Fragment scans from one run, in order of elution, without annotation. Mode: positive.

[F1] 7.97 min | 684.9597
peak  m/z  intensité
1  133.086  88
2  145.122  65
3  147.099  56
4  159.136  41
5  161.115  22
6  177.112  100
7  179.116  32
8  186.123  22
9  189.150  24
10  191.126  50
11  193.127  22
12  199.093  28
13  205.140  21
14  249.167  27
15  329.190  21
16  389.229  22
17  417.246  24
18  681.760  24

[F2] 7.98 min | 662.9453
peak  m/z  intensité
1  101.059  34
2  103.077  34
3  133.087  100
4  145.121  34
5  147.100  52
6  157.103  26
7  159.136  76
8  177.110  94
9  189.150  45
10  191.127  36
11  199.093  33
12  201.128  26
13  203.162  30
14  359.205  40
15  373.224  24
16  593.352  26
17  660.743  40
18  661.080  46

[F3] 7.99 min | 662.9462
peak  m/z  intensité
1  103.075  44
2  133.086  100
3  145.121  52
4  147.101  51
5  159.137  82
6  161.115  30
7  172.110  26
8  177.112  60
9  186.124  36
10  189.147  27
11  191.126  78
12  203.163  35
13  205.142  36
14  208.132  42
15  221.138  30
16  403.233  26
17  531.347  25
18  660.750  32

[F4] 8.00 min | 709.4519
peak  m/z  intensité
1  101.093  8
2  133.085  23
3  145.122  17
4  147.103  13
5  148.107  8
6  159.137  7
7  177.112  12
8  179.119  9
9  189.147  9
10  191.128  11
11  203.163  8
12  213.109  8
13  223.142  8
14  257.131  7
15  665.415  9
16  706.445  7
17  707.459  7
18  709.450  100

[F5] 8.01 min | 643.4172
peak  m/z  intensité
1  103.074  5
2  133.086  21
3  145.121  7
4  147.101  10
5  159.137  10
6  161.115  7
7  177.115  11
8  179.115  6
9  189.150  6
10  191.127  7
11  193.131  5
12  203.165  5
13  208.139  6
14  215.142  4
15  327.213  5
16  403.232  4
17  640.898  7
18  643.413  100

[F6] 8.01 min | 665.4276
peak  m/z  intensité
1  133.085  16
2  145.123  3
3  147.101  7
4  159.138  5
5  164.106  4
6  177.109  4
7  186.125  3
8  189.147  3
9  191.129  3
10  193.133  3
11  199.093  2
12  200.143  3
13  203.164  3
14  205.149  3
15  237.159  2
16  417.242  2
17  662.916  2
18  665.426  100

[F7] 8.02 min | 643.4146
peak  m/z  intensité
1  101.093  3
2  131.104  4
3  133.086  13
4  145.122  8
5  147.100  9
6  158.092  3
7  159.139  10
8  177.113  9
9  186.122  4
10  191.125  7
11  193.131  3
12  199.093  5
13  203.163  3
14  208.139  3
15  230.149  4
16  640.409  4
17  641.410  4
18  643.414  100

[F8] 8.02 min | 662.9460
peak  m/z  intensité
1  133.085  100
2  145.122  44
3  147.101  77
4  151.084  36
5  159.138  33
6  177.111  79
7  179.118  33
8  189.149  34
9  191.127  54
10  199.098  38
11  203.166  37
12  205.139  46
13  215.141  29
14  217.178  25
15  373.220  30
16  417.251  24
17  475.282  23
18  661.421  29

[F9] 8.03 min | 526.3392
peak  m/z  intensité
1  103.075  4
2  133.086  22
3  145.122  8
4  153.050  4
5  159.137  6
6  177.111  6
7  184.075  5
8  185.074  4
9  199.094  6
10  291.121  4
11  385.290  5
12  417.246  4
13  523.320  7
14  523.834  4
15  524.329  4
16  526.338  100

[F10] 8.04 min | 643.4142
peak  m/z  intensité
1  89.056  3
2  103.074  3
3  115.111  3
4  124.078  3
5  129.089  3
6  133.084  10
7  145.121  5
8  147.100  5
9  159.137  6
10  160.138  3
11  177.111  6
12  186.121  2
13  191.127  4
14  203.165  3
15  359.211  3
16  640.399  3
17  641.392  3
18  643.413  100

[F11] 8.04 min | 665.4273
peak  m/z  intensité
1  103.078  2
2  115.112  2
3  133.085  9
4  145.122  3
5  147.102  6
6  159.137  6
7  173.096  3
8  177.113  6
9  191.127  6
10  193.135  4
11  199.098  2
12  221.140  3
13  403.234  3
14  417.250  2
15  506.303  2
16  545.353  3
17  651.381  2
18  665.427  100

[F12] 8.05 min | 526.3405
peak  m/z  intensité
1  101.058  3
2  103.073  4
3  104.106  3
4  133.082  9
5  144.073  3
6  145.123  3
7  147.099  5
8  177.114  6
9  184.075  3
10  189.150  3
11  191.129  5
12  213.110  3
13  221.141  5
14  359.203  4
15  385.246  3
16  387.235  4
17  445.284  5
18  526.339  100

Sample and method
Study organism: Homo sapiens
Acquired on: maXis
Run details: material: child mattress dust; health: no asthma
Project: Mattress Dust
Keywords: asthma
MassIVE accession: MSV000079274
